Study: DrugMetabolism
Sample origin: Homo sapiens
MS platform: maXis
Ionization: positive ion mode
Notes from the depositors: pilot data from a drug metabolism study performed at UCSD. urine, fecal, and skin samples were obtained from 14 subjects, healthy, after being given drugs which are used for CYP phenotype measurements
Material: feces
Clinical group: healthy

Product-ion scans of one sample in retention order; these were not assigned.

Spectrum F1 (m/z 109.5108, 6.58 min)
|m/z|intensidade|
|---:|---:|
|97.0066|999|
|97.0843|342|
|99.5089|397|

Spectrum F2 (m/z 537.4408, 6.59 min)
|m/z|intensidade|
|---:|---:|
|81.0671|69|
|133.0980|180|
|173.1293|121|
|175.1451|76|
|176.1620|74|
|205.1290|79|
|223.1406|71|
|241.0480|64|
|269.2219|76|
|282.2881|123|
|299.3068|202|
|318.8040|71|
|321.8013|76|
|336.8010|91|
|337.8007|93|
|359.2619|69|
|363.7898|69|
|368.1822|71|
|370.2588|74|
|381.8016|303|
|385.2139|74|
|403.2804|76|
|410.7952|69|
|415.8043|74|
|426.7967|138|
|433.8222|66|
|444.3671|89|
|444.8151|118|
|453.7878|86|
|471.7940|271|
|477.1076|71|
|489.6917|76|
|489.8117|999|
|491.8293|86|
|521.5820|74|
|535.3194|96|

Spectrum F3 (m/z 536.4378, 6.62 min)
|m/z|intensidade|
|---:|---:|
|119.0888|105|
|121.0976|87|
|123.1278|129|
|143.0811|87|
|147.1109|96|
|148.9501|102|
|171.1134|99|
|183.1153|153|
|239.2466|96|
|251.1782|93|
|262.0119|96|
|281.2937|165|
|282.2782|213|
|287.8325|102|
|292.2126|93|
|299.3057|183|
|300.3080|87|
|309.2489|93|
|316.8100|141|
|343.8144|93|
|379.6581|108|
|381.8000|441|
|408.7846|99|
|415.8062|93|
|426.7498|93|
|426.7994|225|
|438.2272|108|
|444.3813|252|
|471.7967|324|
|472.8149|126|
|487.8100|279|
|489.8020|999|
|490.8118|159|
|507.8183|102|
|517.5646|96|
|536.4354|150|

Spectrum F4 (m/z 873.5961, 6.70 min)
|m/z|intensidade|
|---:|---:|
|175.1323|72|
|229.1432|87|
|244.1630|72|
|303.2007|63|
|331.2110|69|
|351.2423|63|
|360.2462|75|
|365.2095|63|
|371.2319|78|
|409.3084|63|
|441.2280|54|
|453.3228|90|
|467.1756|69|
|524.1461|57|
|525.3550|87|
|535.4766|102|
|562.3855|69|
|585.1271|57|
|588.4666|63|
|677.4316|66|
|737.4405|51|
|743.9484|51|
|744.9266|72|
|761.3243|84|
|794.0251|51|
|795.5423|75|
|810.8205|57|
|828.9482|54|
|829.3945|51|
|836.0070|57|
|853.5742|69|
|862.5982|63|
|870.6928|66|
|871.1268|63|
|871.6292|60|
|873.5980|999|

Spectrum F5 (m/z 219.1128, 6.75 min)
|m/z|intensidade|
|---:|---:|
|128.9772|155|
|133.0993|223|
|134.9732|291|
|135.9218|233|
|143.0012|155|
|145.0652|223|
|147.0644|155|
|160.0831|233|
|160.9650|631|
|161.1316|155|
|167.0116|204|
|175.0902|155|
|176.9545|669|
|183.0315|204|
|196.0369|204|
|200.1054|349|
|204.0101|204|
|217.1048|999|

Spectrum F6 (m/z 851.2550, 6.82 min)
|m/z|intensidade|
|---:|---:|
|175.1326|100|
|223.0692|111|
|224.0786|121|
|225.0302|95|
|239.0898|118|
|251.0305|88|
|285.0106|286|
|297.0836|103|
|299.0560|366|
|300.9983|80|
|320.2243|88|
|344.9803|75|
|355.0688|651|
|356.0485|85|
|356.0768|93|
|357.0618|219|
|359.0231|247|
|361.0279|106|
|371.1035|999|
|372.0716|93|
|372.1034|386|
|373.0989|263|
|375.0858|129|
|429.1032|178|
|430.0830|111|
|432.1087|98|
|437.2135|95|
|445.1176|450|
|446.1252|121|
|447.1198|234|
|519.1273|111|
|686.3359|80|
|692.4451|80|
|721.7258|75|
|849.2711|77|
|851.2639|121|

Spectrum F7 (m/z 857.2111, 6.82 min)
|m/z|intensidade|
|---:|---:|
|115.0715|78|
|211.0783|75|
|223.0702|88|
|224.1716|94|
|227.0477|117|
|228.0357|81|
|235.1203|88|
|235.1604|78|
|239.0904|71|
|300.1086|84|
|318.9913|94|
|336.1737|75|
|349.2063|97|
|355.0746|191|
|357.0656|185|
|358.0497|178|
|359.0662|71|
|359.9416|75|
|361.0184|94|
|374.0978|149|
|375.0997|81|
|409.7817|175|
|429.0732|81|
|431.0785|107|
|433.0793|84|
|433.1153|71|
|447.1172|81|
|450.1291|84|
|480.1131|75|
|523.4886|78|
|538.7101|84|
|651.0884|81|
|666.3909|71|
|771.9373|78|
|854.2708|81|
|855.2022|999|

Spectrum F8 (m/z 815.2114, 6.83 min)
|m/z|intensidade|
|---:|---:|
|167.0515|43|
|193.1330|44|
|239.0958|360|
|240.0945|89|
|281.0519|105|
|282.0573|50|
|285.0151|55|
|299.0622|588|
|300.0593|91|
|301.0645|103|
|341.0206|50|
|344.9782|80|
|355.0709|999|
|356.0713|500|
|357.0689|100|
|359.0290|106|
|373.0772|44|
|415.0361|119|
|416.0388|60|
|429.0874|131|
|430.0942|59|
|431.0931|41|
|503.1198|121|
|504.1033|106|
|577.1209|50|
|578.1331|49|
|779.1808|44|
|813.5608|41|

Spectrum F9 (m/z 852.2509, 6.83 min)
|m/z|intensidade|
|---:|---:|
|97.0584|106|
|99.0807|116|
|223.0764|126|
|225.0422|310|
|239.0904|157|
|281.0431|95|
|285.0074|157|
|297.0830|112|
|298.0901|99|
|299.0648|320|
|302.9768|99|
|304.0094|99|
|355.0177|102|
|355.0698|890|
|356.0772|351|
|357.0662|153|
|359.0248|317|
|360.0293|160|
|361.0281|109|
|371.1019|999|
|372.0970|355|
|372.1305|102|
|373.0984|215|
|374.0923|112|
|389.1173|157|
|429.0889|569|
|430.0899|273|
|445.0951|188|
|445.1227|188|
|446.1175|140|
|447.1140|123|
|503.1148|205|
|554.8384|116|
|788.8649|106|
|815.1979|99|
|852.2509|136|

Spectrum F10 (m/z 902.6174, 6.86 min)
|m/z|intensidade|
|---:|---:|
|118.0789|73|
|173.1515|73|
|177.9748|76|
|208.0085|79|
|218.1451|99|
|240.1166|99|
|242.0913|63|
|273.2274|96|
|281.0543|93|
|295.1542|76|
|302.2125|73|
|321.2715|79|
|337.0764|76|
|339.2922|76|
|353.0950|69|
|403.2815|66|
|454.2535|76|
|487.1170|69|
|552.3025|109|
|563.4049|63|
|606.5543|93|
|612.2683|63|
|640.0475|76|
|649.8572|76|
|750.4805|109|
|788.9005|89|
|795.5887|112|
|807.5235|89|
|810.2340|79|
|836.0551|109|
|840.5047|99|
|846.6556|86|
|864.5240|66|
|900.1400|116|
|900.6661|159|
|902.6231|999|

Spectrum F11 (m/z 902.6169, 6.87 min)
|m/z|intensidade|
|---:|---:|
|175.1329|85|
|180.9888|94|
|237.2269|82|
|255.2329|70|
|299.0639|64|
|322.9594|58|
|350.4283|58|
|366.1417|82|
|375.1017|64|
|388.2596|64|
|401.2687|55|
|403.2859|67|
|403.3229|116|
|421.2155|52|
|428.8011|61|
|447.3099|85|
|468.8210|55|
|503.3163|64|
|517.1517|76|
|519.1641|70|
|550.4915|49|
|565.9376|73|
|584.1240|49|
|623.4182|58|
|737.4760|52|
|795.5658|61|
|825.3110|61|
|839.0292|67|
|865.1278|52|
|892.2532|67|
|898.9635|64|
|899.6095|52|
|900.1365|137|
|900.5508|79|
|900.6641|149|
|902.6150|999|

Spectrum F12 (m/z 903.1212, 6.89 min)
|m/z|intensidade|
|---:|---:|
|77.0541|93|
|159.0187|93|
|165.0983|60|
|189.0294|72|
|216.0060|78|
|227.0279|66|
|233.1720|78|
|259.1422|60|
|270.1308|57|
|302.0599|63|
|302.2047|75|
|358.0624|60|
|383.9491|108|
|389.2409|69|
|438.2383|60|
|447.2987|150|
|519.1583|57|
|548.3750|63|
|559.4815|72|
|561.3746|63|
|573.4084|63|
|581.4062|87|
|615.8965|57|
|659.0480|60|
|737.5610|57|
|744.9515|105|
|780.9234|63|
|807.6400|111|
|815.0428|81|
|836.7370|63|
|843.9445|111|
|853.5868|96|
|886.5389|87|
|899.4727|60|
|900.6584|174|
|903.1280|999|

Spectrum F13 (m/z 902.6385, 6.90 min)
|m/z|intensidade|
|---:|---:|
|99.0772|70|
|157.1224|48|
|165.0927|57|
|215.1480|53|
|239.2326|42|
|243.0192|51|
|313.2740|51|
|320.2368|152|
|373.2037|57|
|398.9889|48|
|418.7480|53|
|437.2202|40|
|438.2507|57|
|447.2983|92|
|462.8352|42|
|497.1919|48|
|519.0638|40|
|525.0891|48|
|531.0641|48|
|564.3807|42|
|569.9629|44|
|623.4112|48|
|737.4933|51|
|738.5038|40|
|770.8345|37|
|783.1615|40|
|798.6130|42|
|817.5453|40|
|854.5791|37|
|883.1891|40|
|886.0369|55|
|893.0975|53|
|900.1382|130|
|900.6838|46|
|901.1254|48|
|902.6281|999|

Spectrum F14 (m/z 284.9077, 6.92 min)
|m/z|intensidade|
|---:|---:|
|113.0546|61|
|144.0619|53|
|148.9536|53|
|151.1623|97|
|157.9748|61|
|191.0189|66|
|194.8647|53|
|196.0537|56|
|215.8893|104|
|220.8700|203|
|220.9789|58|
|228.8915|92|
|233.8972|287|
|235.8947|79|
|238.8800|297|
|243.8780|175|
|244.1197|64|
|244.8847|102|
|251.9122|94|
|252.9076|201|
|253.9014|109|
|256.8818|165|
|257.8953|58|
|258.8911|81|
|260.8862|74|
|261.8982|999|
|262.8933|84|
|262.9268|61|
|263.8936|147|
|267.9100|69|
|268.1058|89|
|279.8439|56|
|279.9045|272|
|280.9020|53|
|281.9008|114|
|283.1076|61|

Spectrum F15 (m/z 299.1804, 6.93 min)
|m/z|intensidade|
|---:|---:|
|81.0680|58|
|91.0507|53|
|95.0805|75|
|108.0866|82|
|110.1022|42|
|111.0779|44|
|123.0773|42|
|123.1120|60|
|133.9722|53|
|145.0882|58|
|147.0395|55|
|149.1232|36|
|179.1192|40|
|204.1029|42|
|215.1577|38|
|239.1434|91|
|244.9393|42|
|251.2397|49|
|253.0310|60|
|253.1756|104|
|254.1895|55|
|258.9025|47|
|261.2642|40|
|275.9194|47|
|278.2283|42|
|283.1480|49|
|283.1869|75|
|283.2278|82|
|283.2719|55|
|284.0437|44|
|299.1835|999|

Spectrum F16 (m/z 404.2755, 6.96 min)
|m/z|intensidade|
|---:|---:|
|117.9524|329|
|123.0404|317|
|136.9845|219|
|152.9619|280|
|157.0135|280|
|163.0724|999|
|164.0810|268|
|179.0708|207|
|195.1184|280|
|247.9314|378|
|262.8907|244|
|301.0988|329|
|331.0041|244|
|334.1476|305|
|335.0040|195|
|336.8116|256|
|346.9928|280|
|347.1555|524|
|352.8284|292|
|361.3094|195|
|363.2267|439|
|364.7533|268|
|376.0668|207|
|378.9990|292|
|379.1819|365|
|387.2099|207|
|388.0004|256|
|395.9730|280|
|402.2852|353|

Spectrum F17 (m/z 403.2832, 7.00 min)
|m/z|intensidade|
|---:|---:|
|95.0815|37|
|125.0216|45|
|133.9700|65|
|134.9597|50|
|139.9854|45|
|163.0770|190|
|171.1399|42|
|174.9762|42|
|191.0310|51|
|191.0809|36|
|197.0786|53|
|247.2465|40|
|263.0546|34|
|269.9239|60|
|316.2659|46|
|334.8381|45|
|336.8230|37|
|337.9914|40|
|347.9860|42|
|348.9896|45|
|349.2633|46|
|357.9954|138|
|358.9922|39|
|368.0086|42|
|377.0019|53|
|378.0020|235|
|378.2549|39|
|378.9947|51|
|379.0241|53|
|380.0012|54|
|381.0505|53|
|385.1614|34|
|387.0088|129|
|387.9977|57|
|401.2676|136|
|403.2852|999|

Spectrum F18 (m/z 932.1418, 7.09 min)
|m/z|intensidade|
|---:|---:|
|115.0768|107|
|156.9875|132|
|196.0408|97|
|209.0859|112|
|215.1445|122|
|225.0389|102|
|253.0378|102|
|267.1241|107|
|270.1023|151|
|273.1185|122|
|311.2133|107|
|316.1944|107|
|330.2158|146|
|456.2364|112|
|487.9699|107|
|505.3192|122|
|592.8096|97|
|600.9125|137|
|612.4147|132|
|614.2294|141|
|670.9249|102|
|677.4237|102|
|752.6061|156|
|774.6660|102|
|801.5471|102|
|840.5682|112|
|902.7803|234|
|907.6555|122|
|914.0524|112|
|916.8165|117|
|929.1674|195|
|929.2704|146|
|929.6701|166|
|930.2235|107|
|930.6366|190|
|932.1420|999|

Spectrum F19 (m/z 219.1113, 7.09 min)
|m/z|intensidade|
|---:|---:|
|135.9224|475|
|136.0474|287|
|142.9807|229|
|150.9673|172|
|153.9334|180|
|158.1596|262|
|160.0640|213|
|161.1280|229|
|173.9451|172|
|194.9249|197|
|194.9605|172|
|195.9605|131|
|197.9577|213|
|200.0326|147|
|217.1083|999|
|219.1115|393|

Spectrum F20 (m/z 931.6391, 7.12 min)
|m/z|intensidade|
|---:|---:|
|114.9762|88|
|157.1212|72|
|158.0750|66|
|169.0127|82|
|205.8662|57|
|257.2143|101|
|331.7272|66|
|371.2419|60|
|373.1062|160|
|397.2237|60|
|399.9157|75|
|429.1081|101|
|441.2080|79|
|447.2998|79|
|540.3906|85|
|549.1111|53|
|600.9434|97|
|614.9903|53|
|621.4082|110|
|636.0272|53|
|671.1743|60|
|692.9415|53|
|716.3482|50|
|719.4852|50|
|792.9594|69|
|843.7472|94|
|854.8990|66|
|857.1893|50|
|866.0436|69|
|885.8872|69|
|919.6048|72|
|929.1051|110|
|929.1926|97|
|929.6573|207|
|931.6487|999|

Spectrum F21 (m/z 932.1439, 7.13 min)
|m/z|intensidade|
|---:|---:|
|175.1288|100|
|186.1234|155|
|223.0373|74|
|227.0923|81|
|282.1832|111|
|295.0611|129|
|319.1121|114|
|358.0798|77|
|360.1476|70|
|360.1876|88|
|369.1122|70|
|378.0127|85|
|410.2636|144|
|435.2261|88|
|480.0792|74|
|491.0323|81|
|527.0333|88|
|550.9969|85|
|561.3984|70|
|600.7728|70|
|601.5356|74|
|603.5144|77|
|618.4781|96|
|624.9130|100|
|679.3885|77|
|687.9410|74|
|719.4906|70|
|774.0739|96|
|804.8772|74|
|844.0364|81|
|855.9633|70|
|859.3228|88|
|929.2424|103|
|929.6660|107|
|930.1618|317|
|932.1332|999|

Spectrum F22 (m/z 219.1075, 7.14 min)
|m/z|intensidade|
|---:|---:|
|95.0859|191|
|108.9748|162|
|132.9663|118|
|135.0346|125|
|144.9796|191|
|145.0130|250|
|147.1176|147|
|150.0103|140|
|152.0532|162|
|153.0199|125|
|153.9347|118|
|154.9667|154|
|156.9361|257|
|157.0157|147|
|157.9894|191|
|158.1571|338|
|160.0536|132|
|161.1345|169|
|161.9875|176|
|169.0141|125|
|169.0628|279|
|173.0831|294|
|176.9247|169|
|176.9594|220|
|177.0663|140|
|178.0981|125|
|183.0482|154|
|184.0156|184|
|192.1247|213|
|195.0677|198|
|199.0256|125|
|201.0300|242|
|202.1216|118|
|209.0589|162|
|217.1043|999|
|219.1096|382|

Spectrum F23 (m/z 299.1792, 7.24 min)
|m/z|intensidade|
|---:|---:|
|83.0793|92|
|95.0749|66|
|119.0819|92|
|123.1153|51|
|126.9626|51|
|133.0887|57|
|178.1058|78|
|184.2113|51|
|199.1447|113|
|218.0092|66|
|239.0545|54|
|243.0514|54|
|253.1698|92|
|254.1833|69|
|256.9121|72|
|293.9893|63|
|299.1828|999|

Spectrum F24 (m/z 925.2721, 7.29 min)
|m/z|intensidade|
|---:|---:|
|281.0462|85|
|285.0121|183|
|295.1094|85|
|297.1667|75|
|299.0608|679|
|301.0819|114|
|335.1880|85|
|341.0233|222|
|355.0677|999|
|356.0787|193|
|357.0373|82|
|357.0675|124|
|359.0225|118|
|360.0319|144|
|361.0239|78|
|371.1024|836|
|372.1019|401|
|373.1030|349|
|380.2485|78|
|401.2616|98|
|403.2841|95|
|429.0924|513|
|431.0852|176|
|433.1017|75|
|445.1217|542|
|446.1269|127|
|447.1181|180|
|480.1489|91|
|519.1382|111|
|520.1180|91|
|532.9512|82|
|798.0523|88|
|922.0005|78|
|922.0685|127|
|923.0102|108|
|923.1860|104|

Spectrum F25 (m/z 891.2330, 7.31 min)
|m/z|intensidade|
|---:|---:|
|149.0358|162|
|149.0633|84|
|211.9682|128|
|221.0773|155|
|222.0896|84|
|225.0435|149|
|239.0930|334|
|240.0911|189|
|241.0832|118|
|245.0378|111|
|295.1027|105|
|297.0892|159|
|299.0681|405|
|300.0592|226|
|302.2608|101|
|311.1562|118|
|355.0663|719|
|356.0692|368|
|358.0981|189|
|359.0308|493|
|360.0406|155|
|361.0192|135|
|371.1071|101|
|404.2156|138|
|415.0407|142|
|429.0897|999|
|430.0884|435|
|431.0934|253|
|432.0894|175|
|441.0144|88|
|473.1825|98|
|475.0024|108|
|505.1034|206|
|563.4117|91|
|577.1271|118|
|796.4983|111|

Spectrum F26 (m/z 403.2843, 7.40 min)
|m/z|intensidade|
|---:|---:|
|115.9621|123|
|117.9533|129|
|119.9554|50|
|126.9660|48|
|128.9455|42|
|128.9997|68|
|133.9738|139|
|149.9852|70|
|159.0229|48|
|163.0730|94|
|176.0043|48|
|177.9772|60|
|181.9785|44|
|205.9608|52|
|233.2125|56|
|236.8821|48|
|248.8597|42|
|275.1075|40|
|285.9185|46|
|287.9515|44|
|288.9312|48|
|346.8287|40|
|350.1615|50|
|352.8117|42|
|353.8127|46|
|368.0065|54|
|368.9982|50|
|371.8108|44|
|377.0045|46|
|378.0052|64|
|379.0062|52|
|393.9669|70|
|401.2152|68|
|401.2647|145|
|401.3087|74|
|403.2817|999|

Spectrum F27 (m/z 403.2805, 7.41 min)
|m/z|intensidade|
|---:|---:|
|92.9422|57|
|115.9594|66|
|117.9608|95|
|122.0259|63|
|133.9719|171|
|137.0493|92|
|149.9557|51|
|149.9844|63|
|150.9589|85|
|154.9547|54|
|163.0737|89|
|179.9737|54|
|205.9828|79|
|230.9489|54|
|236.9742|66|
|246.9176|92|
|261.1315|54|
|270.9401|66|
|277.2178|70|
|289.0985|57|
|291.8232|54|
|305.8069|66|
|317.7878|76|
|325.1418|104|
|334.9331|63|
|335.7950|70|
|337.9955|57|
|341.8238|73|
|351.8016|89|
|366.1751|54|
|368.9912|63|
|371.9576|101|
|399.8566|54|
|401.1228|66|
|401.2781|79|
|403.2835|999|
